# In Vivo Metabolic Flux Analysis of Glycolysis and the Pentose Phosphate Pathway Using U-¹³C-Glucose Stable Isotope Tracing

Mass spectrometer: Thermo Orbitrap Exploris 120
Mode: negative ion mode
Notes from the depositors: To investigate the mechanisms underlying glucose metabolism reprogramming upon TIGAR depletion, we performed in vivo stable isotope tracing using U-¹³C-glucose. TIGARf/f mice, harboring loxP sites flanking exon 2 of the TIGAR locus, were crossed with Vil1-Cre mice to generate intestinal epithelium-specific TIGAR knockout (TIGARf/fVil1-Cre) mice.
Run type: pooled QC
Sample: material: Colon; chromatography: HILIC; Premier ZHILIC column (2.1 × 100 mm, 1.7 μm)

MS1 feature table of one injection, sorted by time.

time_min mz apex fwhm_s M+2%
0.07 120.0315 2.0e5 3 -
0.11 120.0315 2.4e5 2 -
0.15 85.0294 1.5e5 12 -
0.19 93.0206 1.3e5 12 -
0.24 146.9659 8.6e5 19 -
0.26 93.0206 1.4e5 3 -
0.28 73.0297 3.3e5 3 -
0.29 141.0169 5.3e5 8 -
0.32 120.0315 3.3e5 12 -
0.32 163.8402 1.5e5 1 -
0.33 407.2954 1.2e6 2 -
0.33 564.3444 1.2e6 2 -
0.33 585.3286 6.4e5 2 -
0.33 580.3397 4.1e5 2 -
0.34 447.0638 1.3e6 2 -
0.34 149.0096 1.0e6 2 -
0.34 461.2906 9.7e5 1 -
0.34 73.0295 5.9e5 4 -
0.34 534.2625 5.1e5 1 -
0.34 135.0425 2.7e5 2 -
0.34 96.1677 1.4e6 2 -
0.34 434.2657 1.3e6 2 -
0.34 225.0076 1.3e6 3 -
0.34 415.3069 1.2e6 1 -
0.34 791.4860 1.1e6 2 -
0.34 96.2792 8.7e5 2 -
0.34 413.2912 8.3e5 2 -
0.34 410.2216 7.6e5 1 -
0.34 723.5931 6.8e5 1 -
0.34 90.8343 6.7e5 1 -
0.34 74.9907 5.7e5 1 -
0.34 313.0784 5.3e5 2 -
0.34 475.2651 5.2e5 1 -
0.34 93.5011 4.7e5 1 -
0.34 375.0423 4.0e5 1 -
0.34 93.7250 3.0e5 1 -
0.34 463.3068 2.8e5 1 -
0.34 121.3219 2.7e5 1 -
0.35 250.1447 1.1e6 2 -
0.35 339.3270 7.9e5 1 -
0.35 371.0662 7.7e5 1 -
0.35 767.4859 6.4e5 2 -
0.35 297.2799 1.4e6 2 -
0.35 134.8947 1.3e6 1 -
0.36 680.4996 1.4e6 1 -
0.36 353.3062 1.1e6 1 -
0.37 225.0252 1.2e6 3 -
0.37 293.2487 1.1e6 4 -
0.37 191.1805 1.4e6 5 -
0.37 867.5936 1.4e6 6 -
0.37 70.3124 9.7e5 2 -
0.38 869.6092 1.4e6 3 -
0.38 75.8088 1.2e6 4 -
0.38 839.5642 8.4e5 3 -
0.39 385.2358 9.8e5 5 -
0.39 330.2409 9.4e5 5 -
0.39 70.3125 8.1e5 2 -
0.40 738.5066 6.8e5 4 -
0.40 557.4558 1.1e6 3 -
0.40 387.2525 7.3e5 3 -
0.40 265.2176 7.1e5 2 -
0.41 343.2277 1.3e6 2 -
0.41 559.4720 1.1e6 2 -
0.41 337.2365 1.1e6 4 -
0.41 135.0453 7.5e5 2 -
0.42 234.9835 1.5e6 2 -
0.42 361.2362 1.3e6 5 -
0.42 630.3408 1.2e6 3 -
0.42 313.2748 9.2e5 3 -
0.42 256.2292 7.0e5 3 -
0.42 508.3038 1.1e6 4 -
0.42 195.1389 5.9e5 2 -
0.42 449.2670 5.7e5 3 -
0.42 323.2594 5.6e5 2 -
0.42 257.2120 4.3e5 4 -
0.43 225.0720 1.3e6 2 -
0.43 293.2123 1.3e6 3 -
0.43 761.5810 1.1e6 5 -
0.43 824.5801 5.2e5 2 -
0.44 285.2431 1.3e6 2 -
0.44 836.5394 8.3e5 4 -
0.44 464.2782 5.7e5 4 -
0.44 255.1968 5.2e5 2 -
0.44 804.6120 5.1e5 3 -
0.44 839.5619 4.4e5 3 -
0.44 823.5643 3.7e5 2 -
0.44 267.1963 1.1e6 3 -
0.44 84.9906 6.2e5 8 -
0.44 277.1809 6.0e5 2 -
0.44 881.5171 5.2e5 5 -
0.44 559.3028 4.9e5 4 -
0.44 254.1396 2.7e5 8 -
0.45 281.2122 1.3e6 2 -
0.45 197.1546 1.2e6 2 -
0.45 185.1546 1.1e6 2 -
0.45 812.5423 9.2e5 5 -
0.45 556.3042 8.0e5 4 -
0.45 585.3526 7.2e5 4 -
0.45 630.3755 5.9e5 3 -
0.45 802.5963 5.1e5 2 -
0.45 826.5963 3.3e5 3 -
0.45 632.3920 3.3e5 3 -
0.45 104.0128 2.4e5 8 -
0.45 131.0713 2.2e5 3 -
0.46 248.1326 1.4e6 2 -
0.46 375.2903 1.2e6 4 -
0.46 134.8947 1.0e6 7 -
0.46 243.1964 8.6e5 5 -
0.46 485.3267 8.4e5 5 -
0.46 636.4239 8.1e5 4 -
0.46 311.2228 8.0e5 4 -
0.46 786.5286 7.6e5 4 -
0.46 433.3325 6.0e5 3 -
0.46 789.5479 5.2e5 6 -
0.46 235.1369 4.0e5 3 -
0.46 526.2570 3.8e5 5 -
0.46 472.2189 3.5e5 3 -
0.46 778.5960 3.1e5 4 -
0.46 909.5495 2.2e5 2 -
0.46 557.2873 7.6e5 6 -
0.46 596.3927 6.0e5 4 -
0.46 566.3644 5.3e5 3 -
0.46 882.5238 4.6e5 4 -
0.46 634.4084 3.4e5 3 -
0.46 119.0237 3.4e5 8 -
0.47 569.3652 1.0e6 6 -
0.47 538.3530 8.9e5 4 -
0.47 610.4079 5.6e5 3 -
0.47 227.1652 4.4e5 3 -
0.47 183.1390 4.1e5 4 -
0.47 134.0107 2.5e5 3 -
0.47 121.0349 2.0e5 5 -
0.48 859.5313 1.3e6 5 -
0.48 788.5442 9.4e5 7 -
0.48 861.5464 6.7e5 6 -
0.48 534.3564 5.4e5 5 -
0.48 145.0268 5.3e5 8 -
0.48 787.5307 3.2e5 4 -
0.48 808.5100 3.0e5 3 -
0.48 222.1581 2.2e5 1 -
0.48 604.3617 1.1e6 6 -
0.48 230.9967 8.9e5 1 -
0.48 480.2733 8.1e5 4 -
0.48 469.2959 6.5e5 5 -
0.48 265.1809 3.6e5 3 -
0.48 99.0087 3.2e5 2 -
0.48 234.1167 2.9e5 1 -
0.48 315.1967 2.2e5 2 -
0.48 138.5870 2.2e5 3 -
0.49 557.3208 1.3e6 4 -
0.49 533.2882 9.4e5 5 -
0.49 313.2385 8.9e5 4 -
0.49 626.3463 7.4e5 5 -
0.49 309.1707 6.7e5 3 -
0.49 300.1022 6.6e5 2 -
0.49 504.2720 6.5e5 5 -
0.49 478.2580 5.9e5 2 -
0.49 315.2540 5.0e5 5 -
0.49 594.3774 3.8e5 4 -
0.49 556.3263 3.7e5 5 -
0.49 490.3293 3.6e5 7 -
0.49 492.3455 3.6e5 5 -
0.49 539.3561 3.4e5 4 -
0.49 487.3430 3.2e5 3 -
0.49 486.3303 3.2e5 5 -
0.49 435.2521 3.0e5 6 -
0.49 458.3346 2.4e5 3 -
0.49 502.3255 2.2e5 3 -
0.49 414.2132 1.3e6 3 -
0.49 540.3677 1.2e6 5 -
0.49 563.3465 1.2e6 5 -
0.49 566.3844 7.1e5 5 -
0.49 497.2885 5.7e5 4 -
0.49 561.3311 5.6e5 4 -
0.49 532.3401 4.3e5 5 -
0.49 117.0207 3.4e5 7 -
0.50 465.3185 1.4e6 5 -
0.50 473.3279 1.0e6 5 -
0.50 833.5181 9.5e5 5 -
0.50 269.1395 8.7e5 3 -
0.50 438.2888 7.2e5 2 -
0.50 237.1496 3.6e5 1 -
0.50 395.1242 3.6e5 2 -
0.50 121.0156 3.5e5 8 -
0.50 169.1234 3.1e5 4 -
0.50 72.9931 3.0e5 3 -
0.50 535.3601 2.7e5 2 -
0.50 147.0186 1.9e5 2 -
0.51 215.1652 1.1e6 3 -
0.51 528.3088 8.9e5 5 -
0.51 457.3327 8.9e5 4 -
0.51 409.2362 7.3e5 6 -
0.51 220.1011 6.3e5 2 -
0.51 494.3251 5.5e5 5 -
0.51 501.3215 4.7e5 5 -
0.51 526.2931 3.9e5 4 -
0.51 566.3439 3.5e5 5 -
0.51 92.0128 3.3e5 6 -
0.51 959.6458 3.1e5 2 -
0.51 530.3249 3.0e5 6 -
